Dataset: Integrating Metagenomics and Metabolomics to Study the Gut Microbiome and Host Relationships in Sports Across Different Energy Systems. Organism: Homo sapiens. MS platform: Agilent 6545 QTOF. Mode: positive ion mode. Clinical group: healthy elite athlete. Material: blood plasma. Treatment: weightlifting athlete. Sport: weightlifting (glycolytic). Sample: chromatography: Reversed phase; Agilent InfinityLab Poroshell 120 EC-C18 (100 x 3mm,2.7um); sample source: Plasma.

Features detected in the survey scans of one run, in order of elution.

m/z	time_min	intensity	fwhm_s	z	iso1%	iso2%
524.416	16.32	6.2e3	6	-	-	-
593.478	16.32	5.1e3	8	1	57	-
576.470	16.32	2.1e3	6	-	-	-
689.525	16.32	1.7e3	6	-	-	-
349.296	16.32	1.4e3	5	-	-	-
533.457	16.32	1.4e3	10	-	-	-
393.322	16.32	1.3e3	7	-	-	-
284.295	16.33	5.2e3	5	-	-	-
920.468	16.33	2.5e3	100	-	-	-
667.645	16.33	2.1e3	13	-	-	-
628.375	16.33	1.8e3	14	-	-	-
497.385	16.33	1.7e3	6	-	-	-
859.605	16.33	1.7e3	26	-	-	-
642.631	16.35	4.9e3	7	1	57	-
775.603	16.35	4.3e3	111	-	-	-
743.618	16.35	2.7e3	14	-	-	-
570.914	16.35	2.6e3	4	2	63	-
505.426	16.35	2.5e3	13	-	-	-
865.527	16.35	2.0e3	15	-	-	-
706.540	16.35	1.9e3	17	-	-	-
372.102	16.35	1.5e3	14	-	-	-
839.636	16.36	4.2e3	153	-	-	-
197.190	16.36	3.6e3	6	-	-	-
185.117	16.36	1.7e3	11	-	-	-
628.512	16.36	1.7e3	11	-	-	-
410.348	16.36	1.2e3	5	-	-	-
480.390	16.38	6.8e3	5	1	33	-
557.456	16.38	3.1e3	9	-	-	-
851.253	16.38	2.9e3	15	-	-	-
914.678	16.38	1.6e3	11	-	-	-
503.378	16.38	1.6e3	14	-	-	-
755.577	16.38	1.4e3	11	-	-	-
921.470	16.38	1.3e3	14	-	-	-
742.619	16.40	3.6e3	25	-	-	-
1096.796	16.40	3.6e3	6	-	-	-
548.901	16.40	3.2e3	5	-	-	-
791.622	16.40	1.7e3	7	-	-	-
852.250	16.41	2.6e3	12	-	-	-
139.112	16.41	1.8e3	7	-	-	-
135.044	16.41	1.7e3	5	-	-	-
619.492	16.41	1.6e3	5	-	-	-
850.252	16.43	3.9e3	13	-	-	-
526.886	16.43	3.1e3	5	-	-	-
826.587	16.43	1.8e3	9	-	-	-
772.701	16.43	1.8e3	22	-	-	-
880.566	16.43	1.3e3	13	-	-	-
155.070	16.43	1.3e3	5	-	-	-
795.070	16.43	1.3e3	10	-	-	-
436.365	16.45	5.7e3	7	1	32	-
1052.769	16.45	4.3e3	4	1	65	-
184.088	16.45	3.2e3	8	-	-	-
372.294	16.45	3.1e3	9	-	-	-
800.670	16.45	2.5e3	133	-	-	-
768.496	16.45	2.5e3	25	-	-	-
748.530	16.45	2.4e3	27	-	-	-
610.184	16.45	1.6e3	19	-	-	-
878.572	16.45	1.5e3	6	-	-	-
800.579	16.46	2.0e3	10	-	-	-
853.251	16.46	2.0e3	11	-	-	-
825.653	16.46	1.8e3	20	-	-	-
942.677	16.46	1.7e3	27	-	-	-
513.388	16.48	8.8e3	5	2	58	-
833.646	16.48	4.1e3	10	-	-	-
504.874	16.48	3.8e3	4	-	-	-
741.558	16.48	2.4e3	8	-	-	-
458.348	16.48	2.4e3	120	-	-	-
298.380	16.48	2.2e3	32	-	-	-
854.626	16.48	2.2e3	74	-	-	-
177.112	16.48	2.1e3	26	-	-	-
798.681	16.48	1.6e3	5	-	-	-
319.300	16.50	5.4e3	4	-	-	-
1008.742	16.50	3.3e3	5	-	-	-
668.582	16.50	2.5e3	4	-	-	-
870.652	16.50	2.4e3	27	-	-	-
391.343	16.50	2.0e3	8	-	-	-
817.640	16.50	1.7e3	17	-	-	-
495.406	16.51	7.9e3	4	-	-	-
517.387	16.51	7.5e3	4	-	-	-
798.609	16.51	5.2e3	21	-	-	-
452.396	16.51	4.2e3	10	-	-	-
95.086	16.51	2.9e3	14	-	-	-
992.746	16.51	2.9e3	15	1	59	-
435.368	16.51	2.2e3	7	-	-	-
549.454	16.51	2.1e3	11	-	-	-
369.430	16.51	1.8e3	5	-	-	-
477.395	16.51	1.7e3	9	-	-	-
749.558	16.51	1.6e3	9	-	-	-
831.633	16.51	1.4e3	6	-	-	-
796.747	16.51	1.3e3	7	-	-	-
267.268	16.53	7.2e3	4	-	-	-
441.299	16.53	6.4e3	5	-	-	-
491.374	16.53	6.0e3	5	-	-	-
964.715	16.53	5.0e3	5	1	52	-
828.609	16.53	5.0e3	44	-	-	-
285.279	16.53	3.4e3	4	-	-	-
97.102	16.53	3.1e3	5	-	-	-
482.860	16.53	2.7e3	4	-	-	-
519.404	16.53	2.7e3	7	-	-	-
457.350	16.53	2.4e3	7	-	-	-
589.446	16.53	2.3e3	15	-	-	-
618.478	16.53	2.1e3	10	-	-	-
553.391	16.55	5.4e3	13	1	38	-
547.521	16.55	4.9e3	9	1	41	-
804.594	16.55	4.3e3	20	-	-	-
447.345	16.55	3.8e3	16	-	-	-
814.576	16.55	3.6e3	10	1	49	-
816.618	16.55	2.6e3	11	-	-	-
754.575	16.55	2.5e3	25	-	-	-
824.630	16.55	2.3e3	9	-	-	-
765.554	16.55	2.0e3	5	-	-	-
587.512	16.55	2.0e3	5	-	-	-
763.644	16.55	1.8e3	27	-	-	-
828.688	16.55	1.8e3	14	-	-	-
85.101	16.55	1.7e3	8	-	-	-
816.641	16.56	3.2e3	17	-	-	-
826.569	16.56	2.0e3	8	-	-	-
340.392	16.56	1.7e3	10	-	-	-
682.511	16.56	1.6e3	9	-	-	-
779.574	16.56	1.5e3	10	-	-	-
725.607	16.56	1.5e3	9	-	-	-
256.265	16.58	5.2e3	4	-	-	-
920.691	16.58	4.6e3	5	1	71	-
469.360	16.58	3.5e3	4	-	-	-
777.583	16.58	3.2e3	53	-	-	-
410.347	16.58	1.8e3	10	-	-	-
860.540	16.58	1.6e3	6	-	-	-
746.604	16.60	8.9e3	10	-	-	-
505.427	16.60	4.8e3	6	-	-	-
819.572	16.60	1.6e3	7	-	-	-
1037.782	16.60	1.5e3	14	-	-	-
565.440	16.60	1.3e3	4	-	-	-
876.663	16.61	7.1e3	5	1	67	-
304.227	16.61	5.2e3	4	-	-	-
894.602	16.61	5.2e3	14	1	71	-
773.626	16.61	5.1e3	5	-	-	-
692.620	16.61	3.3e3	10	-	-	-
753.569	16.61	3.2e3	17	-	-	-
210.185	16.61	2.8e3	6	-	-	-
744.677	16.61	1.7e3	11	-	-	-
569.365	16.61	1.5e3	5	-	-	-
898.652	16.61	1.5e3	9	-	-	-
630.196	16.63	8.3e3	4	-	-	-
826.626	16.63	3.6e3	22	-	-	-
297.083	16.63	2.5e3	6	-	-	-
778.580	16.63	2.4e3	43	-	-	-
212.238	16.63	2.0e3	75	-	-	-
573.450	16.63	2.0e3	31	-	-	-
934.522	16.63	1.5e3	9	-	-	-
684.203	16.65	8.3e3	44	1	62	-
356.071	16.65	2.4e3	13	-	-	-
129.018	16.65	1.7e3	37	-	-	-
425.306	16.66	8.5e3	4	-	-	-
823.639	16.66	3.2e3	107	-	-	-
823.515	16.66	3.0e3	11	-	-	-
753.586	16.66	2.5e3	8	-	-	-
628.510	16.66	1.7e3	15	-	-	-
77.941	16.66	1.5e3	6	-	-	-
805.618	16.66	1.5e3	8	-	-	-
319.300	16.66	1.5e3	6	-	-	-
866.514	16.66	1.4e3	7	-	-	-
425.364	16.68	5.8e3	19	1	32	-
502.375	16.68	3.8e3	156	-	-	-
155.071	16.68	3.4e3	19	-	-	-
636.594	16.68	3.2e3	11	1	64	-
150.027	16.68	2.8e3	66	-	-	-
719.577	16.68	1.9e3	17	-	-	-
693.623	16.68	1.9e3	5	-	-	-
576.470	16.68	1.7e3	17	-	-	-
446.122	16.69	2.9e3	9	-	-	-
565.567	16.69	2.9e3	55	-	-	-
81.070	16.69	2.6e3	12	-	-	-
531.441	16.69	2.4e3	10	-	-	-
766.692	16.69	2.1e3	6	-	-	-
791.619	16.69	2.0e3	12	-	-	-
127.075	16.69	1.8e3	4	-	-	-
704.521	16.69	1.7e3	6	-	-	-
876.800	16.69	1.7e3	13	-	-	-
119.085	16.69	1.6e3	6	-	-	-
496.422	16.71	5.9e3	9	-	-	-
223.064	16.71	4.4e3	5	-	-	-
767.656	16.71	2.3e3	21	-	-	-
659.463	16.71	2.1e3	4	-	-	-
728.523	16.71	1.6e3	10	-	-	-
97.102	16.71	1.6e3	6	-	-	-
837.671	16.71	1.5e3	17	-	-	-
794.722	16.71	1.5e3	9	-	-	-
851.571	16.71	1.3e3	9	-	-	-
524.442	16.73	2.2e3	11	-	-	-
675.509	16.73	2.1e3	28	-	-	-
687.202	16.73	2.1e3	31	-	-	-
281.212	16.73	1.8e3	13	-	-	-
874.785	16.73	1.8e3	17	-	-	-
384.346	16.73	1.7e3	12	-	-	-
631.482	16.73	1.6e3	11	-	-	-
501.376	16.73	1.6e3	9	-	-	-
601.478	16.73	1.4e3	10	-	-	-
547.403	16.74	3.7e3	39	-	-	-
75.945	16.74	2.6e3	25	-	-	-
85.102	16.74	2.5e3	10	-	-	-
827.630	16.74	1.9e3	20	-	-	-
741.563	16.74	1.8e3	13	-	-	-
924.480	16.74	1.8e3	19	-	-	-
543.433	16.74	1.7e3	10	-	-	-
752.674	16.74	1.3e3	8	-	-	-
815.695	16.76	3.9e3	164	-	-	-
766.653	16.76	3.9e3	21	-	-	-
637.452	16.76	2.9e3	7	-	-	-
942.341	16.76	2.4e3	12	-	-	-
736.574	16.76	1.9e3	7	-	-	-
600.470	16.76	1.7e3	24	-	-	-
809.738	16.76	1.6e3	12	-	-	-
803.599	16.76	1.5e3	9	-	-	-
578.487	16.78	7.7e3	4	-	-	-
798.610	16.78	6.2e3	15	-	-	-
751.569	16.78	5.0e3	40	-	-	-
823.556	16.78	2.8e3	9	-	-	-
927.330	16.78	2.4e3	23	-	-	-
830.610	16.78	1.7e3	9	-	-	-
922.470	16.78	1.3e3	11	-	-	-
654.605	16.79	5.8e3	6	1	45	-
776.580	16.79	5.1e3	50	-	-	-
686.202	16.79	4.6e3	43	-	-	-
747.607	16.79	4.5e3	171	-	-	-
441.299	16.79	2.6e3	15	-	-	-
776.609	16.79	2.6e3	17	-	-	-
435.346	16.79	1.9e3	6	-	-	-
865.525	16.79	1.8e3	17	-	-	-
535.399	16.79	1.8e3	4	-	-	-
817.635	16.79	1.8e3	15	-	-	-
569.477	16.81	4.1e3	7	-	-	-
251.201	16.81	3.4e3	5	-	-	-
567.419	16.81	3.2e3	5	-	-	-
497.423	16.81	2.7e3	16	-	-	-
327.254	16.81	2.6e3	7	-	-	-
754.589	16.81	2.2e3	8	-	-	-
256.299	16.81	1.7e3	13	-	-	-
828.663	16.81	1.5e3	6	-	-	-
773.626	16.83	5.4e3	28	-	-	-
822.553	16.83	4.5e3	26	-	-	-
488.395	16.83	4.3e3	5	-	-	-
927.667	16.83	2.7e3	92	-	-	-
734.615	16.83	2.4e3	13	-	-	-
999.290	16.83	2.1e3	25	-	-	-
399.251	16.83	2.0e3	110	-	-	-
121.072	16.83	1.9e3	86	-	-	-
584.428	16.83	1.8e3	6	-	-	-
521.422	16.84	6.3e3	4	-	-	-
540.448	16.84	6.2e3	10	1	40	-
637.502	16.84	3.4e3	5	-	-	-
858.649	16.84	3.3e3	5	-	-	-
543.402	16.84	3.0e3	8	-	-	-
545.405	16.84	2.7e3	6	-	-	-
503.411	16.84	2.6e3	17	-	-	-
680.617	16.84	1.8e3	10	-	-	-
978.761	16.84	1.7e3	8	-	-	-
898.610	16.84	1.7e3	40	-	-	-
993.752	16.84	1.4e3	7	-	-	-
327.382	16.86	3.9e3	118	-	-	-
324.326	16.86	2.8e3	4	-	-	-
593.426	16.86	2.4e3	6	-	-	-
135.117	16.86	2.2e3	6	-	-	-
928.000	16.86	2.0e3	23	-	-	-
1037.782	16.86	2.0e3	18	-	-	-
848.648	16.86	1.9e3	36	-	-	-
850.252	16.88	4.8e3	11	1	85	72
620.494	16.88	2.9e3	7	-	-	-
233.154	16.88	2.7e3	14	-	-	-
753.592	16.88	1.9e3	6	-	-	-
1046.794	16.88	1.8e3	17	1	102	-
860.616	16.88	1.8e3	24	-	-	-
543.428	16.88	1.6e3	16	-	-	-
631.482	16.88	1.4e3	5	-	-	-
859.499	16.89	5.6e3	88	-	-	-
454.375	16.89	3.3e3	101	-	-	-
283.263	16.89	2.8e3	16	-	-	-
265.254	16.89	2.7e3	7	-	-	-
719.537	16.89	2.0e3	31	-	-	-
123.117	16.89	1.9e3	6	-	-	-
587.454	16.89	1.8e3	42	-	-	-
410.348	16.89	1.5e3	10	-	-	-
465.392	16.91	8.3e3	4	1	37	-
281.248	16.91	6.6e3	10	-	-	-
425.400	16.91	3.8e3	4	-	-	-
949.470	16.91	3.3e3	104	-	-	-
571.419	16.91	2.5e3	8	-	-	-
774.654	16.91	2.5e3	7	-	-	-
818.511	16.91	2.3e3	33	-	-	-
298.380	16.91	2.3e3	76	-	-	-
888.487	16.91	2.0e3	32	-	-	-
942.678	16.91	1.8e3	16	-	-	-
446.120	16.91	1.6e3	7	-	-	-
709.516	16.93	7.6e3	20	1	31	-
584.475	16.93	6.3e3	7	1	44	-
764.592	16.93	4.7e3	22	-	-	-
551.464	16.93	2.5e3	8	-	-	-
607.436	16.93	2.3e3	7	-	-	-
434.362	16.93	2.2e3	5	-	-	-
299.259	16.93	2.2e3	6	-	-	-
778.693	16.93	2.0e3	6	-	-	-
1000.287	16.93	1.9e3	19	-	-	-
749.541	16.93	1.9e3	9	-	-	-
779.577	16.93	1.7e3	20	-	-	-
743.535	16.93	1.5e3	7	-	-	-
139.112	16.93	1.4e3	10	-	-	-
284.332	16.94	6.9e3	133	-	-	-
840.487	16.94	5.4e3	85	1	73	-
701.411	16.94	4.2e3	24	-	-	-
671.469	16.94	4.0e3	13	1	55	-
694.497	16.94	3.1e3	13	-	-	-
118.087	16.94	1.5e3	9	-	-	-
586.452	16.96	4.8e3	38	-	-	-
753.572	16.96	2.6e3	9	-	-	-
754.576	16.96	2.4e3	5	-	-	-
726.573	16.98	8.1e3	5	-	-	-
463.400	16.98	6.2e3	4	-	-	-
607.392	16.98	5.6e3	25	-	-	-
896.453	16.98	5.3e3	67	1	59	44
184.087	16.98	2.8e3	12	-	-	-
998.290	16.98	2.8e3	25	-	-	-
485.383	16.98	2.3e3	4	-	-	-
721.507	16.98	2.2e3	16	-	-	-
799.633	16.98	2.0e3	11	-	-	-
615.461	16.99	8.5e3	6	1	45	-
593.477	16.99	8.0e3	12	1	49	-
436.400	16.99	7.9e3	4	-	-	-
98.984	16.99	5.6e3	11	-	-	-
948.467	16.99	5.5e3	71	-	-	-
89.060	16.99	4.0e3	25	-	-	-
738.574	16.99	3.5e3	19	-	-	-
547.435	16.99	3.4e3	4	-	-	-
228.269	16.99	3.4e3	98	-	-	-
902.462	16.99	3.2e3	19	-	-	-
569.422	16.99	3.2e3	5	-	-	-
435.357	16.99	2.5e3	4	-	-	-
695.505	16.99	1.9e3	12	-	-	-
835.663	16.99	1.9e3	9	-	-	-
1056.297	16.99	1.6e3	9	-	-	-
548.467	16.99	1.6e3	5	-	-	-
628.501	17.01	5.1e3	11	1	40	-
693.458	17.01	4.8e3	4	-	-	-
688.501	17.01	4.4e3	5	-	-	-
694.548	17.01	3.1e3	15	-	-	-
133.102	17.01	1.9e3	11	-	-	-
767.706	17.01	1.9e3	19	-	-	-
589.444	17.01	1.7e3	15	-	-	-
177.112	17.01	1.6e3	9	-	-	-
177.055	17.02	6.8e3	15	-	-	-
431.353	17.02	5.5e3	10	-	-	-
672.526	17.02	3.4e3	10	-	-	-
789.561	17.02	3.0e3	5	-	-	-
844.619	17.02	2.6e3	15	-	-	-
195.123	17.02	2.3e3	5	-	-	-
95.086	17.02	2.2e3	26	-	-	-
447.345	17.02	1.9e3	6	-	-	-
769.714	17.02	1.8e3	6	-	-	-
887.529	17.02	1.6e3	21	-	-	-
393.322	17.02	1.4e3	4	-	-	-
909.513	17.04	5.1e3	21	-	-	-
498.401	17.04	4.2e3	117	-	-	-
541.367	17.04	3.6e3	16	-	-	-
163.112	17.04	3.2e3	15	-	-	-
416.390	17.04	2.9e3	4	-	-	-
102.092	17.04	2.8e3	33	-	-	-
717.556	17.04	2.0e3	11	-	-	-
933.511	17.04	1.9e3	51	-	-	-
565.404	17.06	8.0e3	5	-	-	-
884.609	17.06	5.2e3	7	1	59	-
121.064	17.06	4.1e3	60	-	-	-
549.411	17.06	3.9e3	6	-	-	-
429.374	17.06	3.9e3	23	-	-	-
696.614	17.06	3.1e3	9	-	-	-
580.500	17.06	3.0e3	24	-	-	-
263.238	17.06	2.2e3	4	-	-	-
1016.273	17.06	1.7e3	13	-	-	-
283.263	17.06	1.6e3	5	-	-	-
446.121	17.06	1.6e3	8	-	-	-
767.690	17.06	1.5e3	6	-	-	-
564.397	17.07	8.7e3	5	-	-	-
559.473	17.07	8.4e3	22	1	46	-
633.452	17.07	7.1e3	9	-	-	-
435.348	17.07	6.0e3	5	-	-	-
405.374	17.07	3.7e3	7	-	-	-
391.357	17.07	3.6e3	11	-	-	-
107.049	17.07	3.6e3	17	-	-	-
149.059	17.07	3.0e3	42	-	-	-
428.366	17.07	2.9e3	4	-	-	-
608.394	17.07	2.8e3	31	-	-	-
876.800	17.07	2.5e3	50	-	-	-
774.656	17.07	2.0e3	12	-	-	-
577.126	17.09	3.8e3	16	1	57	-
356.071	17.09	3.2e3	27	-	-	-
637.159	17.09	2.8e3	4	-	-	-
357.069	17.09	2.3e3	24	-	-	-
123.117	17.09	2.1e3	17	-	-	-
241.097	17.11	8.7e3	4	-	-	-
295.108	17.11	7.2e3	4	-	-	-
631.165	17.11	6.7e3	4	-	-	-
1070.719	17.11	6.3e3	4	-	-	-
300.176	17.11	5.4e3	5	-	-	-
605.236	17.11	5.1e3	6	-	-	-
